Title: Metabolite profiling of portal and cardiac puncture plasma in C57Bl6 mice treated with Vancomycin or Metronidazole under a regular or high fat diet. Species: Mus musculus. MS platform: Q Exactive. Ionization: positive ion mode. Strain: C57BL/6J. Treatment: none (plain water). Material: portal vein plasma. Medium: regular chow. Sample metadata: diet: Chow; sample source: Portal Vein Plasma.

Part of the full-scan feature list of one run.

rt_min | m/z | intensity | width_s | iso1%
7.48 | 216.921 | 5.7e5 | 1 | -
7.48 | 321.085 | 4.4e5 | 2 | -
7.48 | 299.104 | 9.2e5 | 3 | 20
7.49 | 217.103 | 5.9e5 | 11 | 16
7.49 | 164.067 | 2.3e5 | 3 | -
7.49 | 206.044 | 3.2e5 | 24 | -
7.49 | 173.077 | 7.9e5 | 5 | -
7.49 | 628.426 | 2.6e5 | 3 | 46
7.50 | 145.108 | 7.8e5 | 3 | 9
7.50 | 118.122 | 2.8e5 | 3 | -
7.51 | 242.924 | 2.5e5 | 5 | -
7.51 | 200.974 | 2.5e5 | 8 | -
7.51 | 268.960 | 2.1e5 | 4 | -
7.51 | 606.445 | 2.0e5 | 4 | -
7.51 | 104.106 | 2.4e6 | 4 | 6
7.52 | 423.734 | 1.7e5 | 4 | 56
7.52 | 132.101 | 9.3e5 | 4 | -
7.52 | 366.010 | 7.1e5 | 3 | 9
7.52 | 433.997 | 6.3e5 | 2 | 11
7.52 | 501.984 | 4.5e5 | 3 | 13
7.52 | 142.085 | 2.3e5 | 6 | -
7.53 | 379.246 | 2.3e5 | 4 | 41
7.53 | 261.142 | 6.3e5 | 3 | 16
7.53 | 178.992 | 4.1e5 | 11 | -
7.53 | 283.124 | 2.3e5 | 3 | -
7.53 | 569.971 | 2.0e5 | 3 | -
7.53 | 295.126 | 1.9e5 | 3 | -
7.53 | 203.076 | 1.8e5 | 4 | -
7.54 | 230.036 | 1.7e6 | 4 | 9
7.54 | 369.096 | 1.4e6 | 3 | 12
7.54 | 580.430 | 9.5e5 | 3 | 29
7.54 | 421.256 | 8.0e5 | 4 | 37
7.54 | 602.412 | 4.6e5 | 3 | 36
7.54 | 222.147 | 3.1e5 | 3 | 17
7.54 | 505.070 | 2.5e5 | 3 | -
7.54 | 220.018 | 1.7e5 | 11 | -
7.54 | 437.083 | 3.2e5 | 2 | 13
7.54 | 573.057 | 1.8e5 | 3 | 23
7.54 | 141.065 | 1.5e6 | 2 | 8
7.54 | 301.109 | 1.2e6 | 3 | 12
7.54 | 440.169 | 3.4e5 | 2 | 22
7.54 | 159.112 | 1.7e5 | 3 | -
7.55 | 309.159 | 5.0e5 | 3 | 13
7.55 | 123.055 | 2.0e5 | 3 | -
7.55 | 377.146 | 5.4e5 | 3 | 13
7.55 | 448.219 | 2.3e5 | 2 | 20
7.55 | 178.023 | 2.0e5 | 4 | -
7.56 | 306.073 | 8.2e5 | 4 | 9
7.56 | 238.086 | 4.2e5 | 4 | -
7.56 | 758.562 | 3.2e5 | 8 | 44
7.56 | 174.123 | 2.0e5 | 3 | -
7.56 | 119.089 | 2.7e6 | 2 | -
7.56 | 125.129 | 5.0e5 | 3 | -
7.56 | 550.384 | 4.3e5 | 3 | 35
7.56 | 572.366 | 3.7e5 | 3 | 32
7.56 | 786.593 | 1.8e5 | 5 | -
7.57 | 127.139 | 9.8e5 | 2 | 8
7.57 | 81.017 | 3.0e5 | 76 | -
7.57 | 130.086 | 1.1e6 | 5 | 6
7.57 | 729.376 | 1.7e5 | 3 | -
7.58 | 142.947 | 4.8e5 | 1 | -
7.58 | 578.414 | 3.2e5 | 4 | 38
7.58 | 658.304 | 6.2e5 | 4 | 41
7.58 | 148.096 | 9.4e5 | 6 | 7
7.59 | 118.122 | 1.1e6 | 3 | 9
7.60 | 591.321 | 1.5e6 | 4 | 20
7.60 | 380.187 | 2.9e6 | 4 | 14
7.60 | 402.169 | 8.8e5 | 3 | 14
7.60 | 173.020 | 4.7e5 | 4 | -
7.60 | 470.157 | 3.1e5 | 3 | 17
7.60 | 614.335 | 2.6e5 | 4 | -
7.60 | 195.002 | 2.0e5 | 5 | -
7.61 | 570.349 | 1.1e6 | 4 | 31
7.61 | 102.127 | 1.9e6 | 4 | 7
7.61 | 548.369 | 6.0e5 | 4 | 34
7.61 | 151.096 | 2.7e5 | 11 | 9
7.62 | 574.380 | 7.2e5 | 4 | 41
7.62 | 142.947 | 2.6e6 | 4 | -
7.62 | 164.929 | 1.9e6 | 4 | -
7.62 | 260.184 | 1.2e6 | 3 | 12
7.62 | 232.916 | 4.7e5 | 4 | -
7.62 | 195.122 | 4.3e5 | 12 | -
7.62 | 100.111 | 2.2e5 | 13 | -
7.63 | 139.122 | 2.9e5 | 11 | -
7.63 | 132.101 | 1.6e6 | 3 | -
7.63 | 262.905 | 2.8e5 | 3 | -
7.63 | 124.937 | 2.1e5 | 4 | -
7.63 | 130.122 | 2.0e5 | 4 | -
7.64 | 400.107 | 3.2e5 | 5 | 33
7.64 | 145.169 | 2.3e5 | 10 | -
7.64 | 88.112 | 1.7e5 | 4 | -
7.64 | 239.147 | 1.9e5 | 10 | -
7.65 | 634.304 | 3.1e5 | 3 | 40
7.65 | 115.122 | 1.8e5 | 13 | -
7.65 | 144.981 | 3.2e5 | 9 | -
7.65 | 612.319 | 2.9e5 | 3 | 30
7.65 | 144.065 | 2.0e5 | 4 | -
7.65 | 396.161 | 2.0e5 | 2 | 12
7.65 | 146.979 | 1.9e5 | 8 | -
7.66 | 162.075 | 1.9e6 | 3 | 6
7.66 | 104.070 | 3.8e5 | 3 | -
7.66 | 401.259 | 2.3e5 | 4 | 48
7.66 | 572.366 | 3.8e5 | 3 | 35
7.66 | 135.101 | 2.1e5 | 16 | -
7.66 | 128.106 | 2.1e5 | 4 | -
7.66 | 590.354 | 2.0e5 | 2 | 45
7.66 | 248.890 | 1.9e5 | 2 | -
7.66 | 443.771 | 1.7e5 | 3 | 37
7.67 | 550.384 | 1.9e6 | 3 | 30
7.67 | 538.384 | 1.9e6 | 3 | 31
7.67 | 242.924 | 7.4e5 | 2 | -
7.67 | 180.903 | 7.3e5 | 2 | -
7.67 | 158.921 | 1.0e6 | 2 | -
7.67 | 124.922 | 7.1e5 | 1 | -
7.67 | 628.293 | 3.0e5 | 2 | 32
7.67 | 174.937 | 2.4e5 | 2 | -
7.68 | 443.269 | 4.6e5 | 3 | 14
7.68 | 264.863 | 2.5e5 | 2 | -
7.68 | 258.897 | 1.5e6 | 2 | 3
7.68 | 196.877 | 1.0e6 | 2 | -
7.68 | 576.339 | 6.0e5 | 3 | -
7.68 | 588.339 | 5.5e5 | 3 | 31
7.68 | 189.051 | 3.0e5 | 3 | -
7.68 | 480.342 | 2.5e5 | 4 | 35
7.68 | 106.950 | 7.0e5 | 3 | -
7.68 | 342.858 | 3.9e5 | 3 | -
7.68 | 644.268 | 3.4e5 | 3 | -
7.68 | 280.837 | 3.1e5 | 2 | -
7.68 | 453.734 | 2.7e5 | 3 | 45
7.69 | 233.077 | 3.6e5 | 8 | 8
7.69 | 364.798 | 2.3e5 | 3 | -
7.69 | 174.895 | 1.7e6 | 5 | -
7.69 | 214.849 | 5.0e5 | 3 | -
7.69 | 510.781 | 3.4e5 | 4 | -
7.69 | 176.893 | 2.4e5 | 5 | -
7.70 | 212.851 | 2.2e6 | 4 | -
7.70 | 580.276 | 5.4e5 | 3 | 27
7.70 | 123.927 | 4.7e5 | 2 | -
7.70 | 296.811 | 4.4e5 | 3 | -
7.70 | 426.819 | 4.3e5 | 4 | -
7.70 | 674.276 | 2.0e5 | 5 | 32
7.70 | 577.342 | 2.0e5 | 3 | 36
7.70 | 248.895 | 1.8e5 | 3 | -
7.70 | 190.911 | 2.8e6 | 5 | 2
7.70 | 774.211 | 2.5e5 | 3 | 43
7.70 | 464.199 | 2.3e5 | 3 | 50
7.70 | 594.741 | 2.0e5 | 3 | -
7.70 | 778.634 | 1.8e5 | 2 | -
7.71 | 294.841 | 6.9e5 | 3 | -
7.71 | 360.830 | 3.8e5 | 4 | -
7.71 | 210.881 | 3.4e5 | 3 | -
7.71 | 380.772 | 3.0e5 | 3 | -
7.71 | 612.712 | 2.2e5 | 3 | -
7.71 | 112.895 | 1.8e5 | 3 | -
7.71 | 358.832 | 1.3e6 | 4 | -
7.71 | 442.793 | 1.2e6 | 3 | 10
7.71 | 526.755 | 1.0e6 | 3 | -
7.71 | 252.044 | 8.6e5 | 4 | -
7.71 | 690.250 | 7.0e5 | 3 | 40
7.71 | 710.648 | 3.4e5 | 2 | -
7.71 | 628.686 | 2.8e5 | 3 | -
7.71 | 694.674 | 2.6e5 | 3 | -
7.71 | 277.103 | 2.0e5 | 4 | -
7.71 | 546.725 | 1.9e5 | 3 | -
7.72 | 458.767 | 2.3e6 | 3 | 6
7.72 | 542.729 | 2.1e6 | 3 | 8
7.72 | 374.806 | 1.4e6 | 3 | 6
7.72 | 105.110 | 1.2e6 | 4 | 5
7.72 | 626.688 | 5.1e5 | 2 | -
7.72 | 528.753 | 4.6e5 | 3 | -
7.72 | 610.713 | 4.5e5 | 3 | -
7.72 | 79.989 | 2.7e5 | 5 | -
7.72 | 794.608 | 2.3e5 | 2 | -
7.72 | 462.763 | 1.9e5 | 3 | -
7.72 | 696.672 | 1.9e5 | 3 | -
7.72 | 120.065 | 1.2e6 | 1 | -
7.72 | 586.324 | 3.9e5 | 4 | 44
7.72 | 712.646 | 2.0e5 | 3 | -
7.72 | 642.252 | 2.2e6 | 3 | 30
7.72 | 726.212 | 6.3e5 | 3 | 33
7.72 | 548.369 | 5.4e5 | 5 | 34
7.72 | 210.939 | 1.7e5 | 5 | -
7.73 | 730.243 | 1.4e6 | 3 | 28
7.73 | 106.950 | 4.9e5 | 5 | -
7.73 | 714.269 | 3.7e5 | 4 | 35
7.73 | 520.296 | 2.3e5 | 4 | -
7.73 | 630.309 | 8.5e5 | 4 | 29
7.73 | 702.212 | 1.9e5 | 3 | -
7.74 | 666.252 | 5.9e5 | 4 | 53
7.74 | 131.090 | 2.0e5 | 4 | -
7.74 | 750.210 | 2.0e5 | 3 | 53
7.74 | 798.230 | 1.9e5 | 3 | -
7.74 | 86.096 | 1.4e6 | 3 | -
7.74 | 279.937 | 8.7e5 | 3 | -
7.74 | 618.252 | 7.8e5 | 3 | 28
7.74 | 184.072 | 5.8e5 | 6 | -
7.74 | 363.897 | 5.7e5 | 3 | -
7.74 | 710.238 | 2.9e5 | 3 | -
7.74 | 207.206 | 2.8e5 | 3 | -
7.74 | 447.858 | 2.0e5 | 4 | -
